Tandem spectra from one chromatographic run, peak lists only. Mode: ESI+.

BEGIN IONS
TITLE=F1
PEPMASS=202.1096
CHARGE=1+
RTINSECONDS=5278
68.050 14
79.030 55
81.045 22
93.046 41
107.061 28
108.056 11
120.056 177
121.064 44
122.071 32
124.087 14
134.071 64
136.087 24
160.087 24
161.082 999
162.090 48
175.098 68
179.093 141
202.109 430
END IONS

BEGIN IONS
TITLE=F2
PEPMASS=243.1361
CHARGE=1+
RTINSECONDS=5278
140.080 46
158.943 37
161.082 502
179.094 201
200.094 50
202.108 999
220.119 436
243.136 320
END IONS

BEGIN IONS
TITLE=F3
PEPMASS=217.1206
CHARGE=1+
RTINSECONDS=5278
60.057 119
80.949 906
81.045 59
85.052 68
90.978 225
110.071 81
133.076 86
134.071 218
135.067 319
137.083 64
148.981 47
149.082 123
158.072 210
175.098 554
176.093 470
177.101 92
200.093 83
217.122 999
END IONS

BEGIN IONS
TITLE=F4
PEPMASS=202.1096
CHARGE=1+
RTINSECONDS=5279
54.035 13
68.050 18
79.030 65
81.046 11
83.061 10
93.045 47
95.061 14
107.061 15
119.060 16
120.056 168
121.064 34
122.072 34
123.079 14
124.087 14
134.071 78
136.087 15
159.067 12
161.082 999
162.090 46
175.098 45
179.093 156
202.109 384
END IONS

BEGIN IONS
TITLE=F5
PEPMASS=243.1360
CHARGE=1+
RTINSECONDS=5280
75.874 41
134.072 47
161.082 405
175.098 82
179.094 192
200.093 58
202.109 999
220.120 375
228.978 51
243.135 362
END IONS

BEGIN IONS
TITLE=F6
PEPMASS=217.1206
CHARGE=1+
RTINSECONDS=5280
60.057 218
80.949 999
90.977 383
110.072 62
133.077 77
134.072 82
135.067 298
136.075 57
149.082 114
158.072 114
158.094 53
161.083 62
175.098 535
176.080 54
176.093 351
177.100 82
190.110 59
217.121 863
END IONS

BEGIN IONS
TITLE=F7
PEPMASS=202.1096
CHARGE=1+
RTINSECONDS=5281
79.030 48
81.046 13
93.046 48
95.061 10
97.076 15
107.061 14
119.061 13
120.056 183
121.064 42
122.072 10
134.072 72
136.087 16
149.082 10
161.082 999
162.090 51
175.098 54
179.093 154
202.109 446
END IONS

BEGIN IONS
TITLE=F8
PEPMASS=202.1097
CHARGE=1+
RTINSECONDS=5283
68.050 11
79.030 52
81.045 34
83.061 11
93.045 32
95.061 15
107.061 32
119.060 13
120.056 185
121.064 43
122.071 16
134.071 50
136.087 28
143.983 12
149.082 12
159.066 13
160.087 14
161.082 999
162.090 49
175.097 65
179.093 147
202.109 388
END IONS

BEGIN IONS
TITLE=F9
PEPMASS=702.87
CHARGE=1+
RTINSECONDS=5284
90.978 122
145.963 49
158.964 270
181.122 53
226.951 999
485.203 56
622.563 55
640.445 57
661.031 65
END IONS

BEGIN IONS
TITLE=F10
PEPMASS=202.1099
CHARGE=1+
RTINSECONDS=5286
68.050 12
79.030 38
93.045 33
97.077 12
107.061 21
120.056 226
120.966 13
121.064 46
122.072 19
134.072 62
136.087 48
138.067 15
143.982 64
148.086 14
159.067 14
160.087 14
161.082 999
161.993 111
162.090 74
175.098 65
179.093 166
202.109 534
END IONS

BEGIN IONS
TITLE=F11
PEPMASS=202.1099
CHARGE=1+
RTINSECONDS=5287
54.035 12
64.017 13
68.050 13
79.030 22
81.045 18
83.061 13
93.045 50
95.061 18
118.086 16
120.056 143
121.064 52
122.072 12
134.071 74
136.087 23
143.982 83
161.082 999
161.993 127
162.090 78
165.977 12
175.098 86
179.093 140
202.109 477
END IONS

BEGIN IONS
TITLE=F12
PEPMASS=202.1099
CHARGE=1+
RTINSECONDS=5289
64.017 14
68.050 13
79.030 40
81.046 17
93.045 52
107.061 16
120.056 181
120.967 19
121.064 16
122.072 22
124.087 13
134.071 72
136.087 15
143.982 74
148.087 12
159.066 12
161.082 999
161.993 152
162.090 57
175.098 52
179.093 175
202.109 457
END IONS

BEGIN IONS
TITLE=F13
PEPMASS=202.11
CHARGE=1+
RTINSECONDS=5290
59.061 12
79.030 48
93.046 20
107.061 11
119.061 14
120.056 162
120.967 17
121.064 20
122.072 15
131.036 11
134.072 36
143.982 65
159.066 12
160.060 12
160.087 11
161.009 13
161.082 999
161.993 169
162.090 43
175.098 50
179.093 189
202.109 443
END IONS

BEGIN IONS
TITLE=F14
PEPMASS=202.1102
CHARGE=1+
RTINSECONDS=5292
56.051 14
71.102 13
79.030 59
81.046 15
83.061 12
93.045 56
107.061 20
120.056 166
121.065 13
122.072 15
132.969 14
134.071 48
143.982 80
159.066 14
161.082 999
161.993 167
162.091 61
175.098 73
178.974 14
179.093 160
190.811 12
202.109 399
END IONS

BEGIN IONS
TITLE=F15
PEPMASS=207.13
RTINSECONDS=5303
83.061 35
84.955 11
115.965 999
124.088 40
133.975 646
137.082 13
142.976 40
148.087 39
156.992 49
165.114 209
165.991 79
166.098 44
184.002 249
203.190 11
END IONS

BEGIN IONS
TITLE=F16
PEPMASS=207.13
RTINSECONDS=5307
115.965 999
124.087 70
125.973 20
133.975 576
142.975 34
148.087 75
156.991 23
165.114 362
165.992 70
166.098 92
184.002 243
END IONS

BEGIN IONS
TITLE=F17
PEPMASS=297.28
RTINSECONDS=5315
57.071 23
69.071 19
81.071 20
84.961 92
97.102 31
111.081 24
122.027 17
135.117 24
149.850 20
165.167 18
176.939 83
204.933 161
214.918 133
222.944 174
232.928 916
232.949 35
247.243 33
250.939 999
255.946 22
268.951 48
END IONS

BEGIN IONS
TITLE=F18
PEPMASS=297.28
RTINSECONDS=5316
55.056 20
69.071 20
75.973 16
83.086 20
84.961 108
89.039 15
97.102 22
135.117 31
158.929 21
176.940 85
186.924 35
204.933 223
214.917 138
222.944 146
232.928 857
247.243 26
250.939 999
268.950 28
END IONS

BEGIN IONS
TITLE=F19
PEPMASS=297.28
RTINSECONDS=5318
57.071 28
83.086 27
84.960 99
93.070 16
97.102 16
102.971 16
120.982 16
121.102 26
126.893 16
140.918 15
149.133 16
158.928 29
176.939 54
186.923 72
194.950 25
204.933 210
214.918 183
222.944 179
232.928 949
247.244 21
250.939 999
268.950 14
END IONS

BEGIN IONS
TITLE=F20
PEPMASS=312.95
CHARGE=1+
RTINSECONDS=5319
52.958 59
57.071 244
80.089 59
84.961 115
103.076 108
192.911 147
210.923 253
220.906 427
238.917 358
248.900 761
266.912 770
271.263 999
272.269 83
END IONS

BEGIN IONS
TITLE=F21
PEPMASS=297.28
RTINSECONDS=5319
57.071 12
69.071 19
71.086 12
81.071 16
83.087 19
84.960 105
95.087 17
97.102 18
111.118 13
121.102 16
123.118 11
158.928 25
176.940 61
186.923 66
194.950 51
204.934 193
214.918 120
222.944 137
232.928 990
247.243 16
250.939 999
268.951 17
END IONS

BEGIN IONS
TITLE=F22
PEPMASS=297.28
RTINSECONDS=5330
69.071 31
83.087 13
84.960 95
95.086 11
97.102 14
102.971 29
135.117 13
158.928 33
176.938 57
186.922 52
194.949 43
204.933 176
214.917 142
222.944 173
232.928 894
250.939 999
268.950 46
END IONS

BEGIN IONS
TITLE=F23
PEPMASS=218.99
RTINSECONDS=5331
115.995 21
136.932 34
154.942 210
172.952 999
190.963 587
195.969 36
END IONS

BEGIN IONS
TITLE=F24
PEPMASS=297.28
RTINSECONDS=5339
57.071 30
69.071 40
71.087 26
83.086 35
84.960 196
95.086 42
97.102 35
107.086 22
135.117 33
149.133 40
158.928 23
176.939 91
186.923 31
194.950 38
204.933 190
214.917 182
222.944 152
232.928 845
242.231 23
247.243 29
250.939 999
268.951 29
END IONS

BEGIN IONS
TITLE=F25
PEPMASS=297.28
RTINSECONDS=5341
57.071 26
69.071 90
71.086 22
83.086 42
84.961 144
85.102 21
97.102 37
102.971 26
111.117 29
121.102 23
135.117 33
149.133 42
176.939 45
186.922 25
204.934 212
214.918 124
222.945 138
224.804 23
232.928 863
247.242 26
250.939 999
278.318 21
END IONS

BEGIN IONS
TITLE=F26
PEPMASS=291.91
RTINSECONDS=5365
250.880 210
262.326 32
268.891 999
286.902 116
END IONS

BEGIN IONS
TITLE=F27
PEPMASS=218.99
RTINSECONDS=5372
136.931 63
154.942 213
172.952 999
181.958 11
190.963 640
195.969 55
208.974 13
213.980 28
END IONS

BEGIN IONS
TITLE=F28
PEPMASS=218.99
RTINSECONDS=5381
136.932 56
154.942 248
172.953 999
190.963 554
195.969 46
213.979 19
END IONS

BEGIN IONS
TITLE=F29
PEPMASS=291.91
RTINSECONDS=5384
66.034 18
109.994 21
250.882 134
268.891 999
268.919 44
286.901 101
END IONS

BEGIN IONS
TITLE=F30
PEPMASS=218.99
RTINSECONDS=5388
136.932 46
141.001 12
154.942 189
172.952 999
177.976 11
184.183 10
190.963 623
195.968 63
208.974 13
213.980 18
END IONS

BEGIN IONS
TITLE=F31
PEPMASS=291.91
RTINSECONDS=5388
105.947 19
152.142 20
188.925 30
228.844 21
250.881 138
268.891 999
286.901 110
END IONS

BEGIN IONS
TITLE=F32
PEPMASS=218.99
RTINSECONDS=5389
111.964 13
127.990 11
136.932 63
154.942 257
172.952 999
190.963 611
195.969 60
212.250 14
213.979 25
END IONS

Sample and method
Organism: Streptomyces coelicolor
MS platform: Diones UltiMate 3000
Study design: UPLC-MS/MS of crude extracts from Streptomyces coelicolor strains, apparently including mutants named actAB, soxR and 511, 145.
Preparation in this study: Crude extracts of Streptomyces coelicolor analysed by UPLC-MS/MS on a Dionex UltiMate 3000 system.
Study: Streptomyces data August 2019
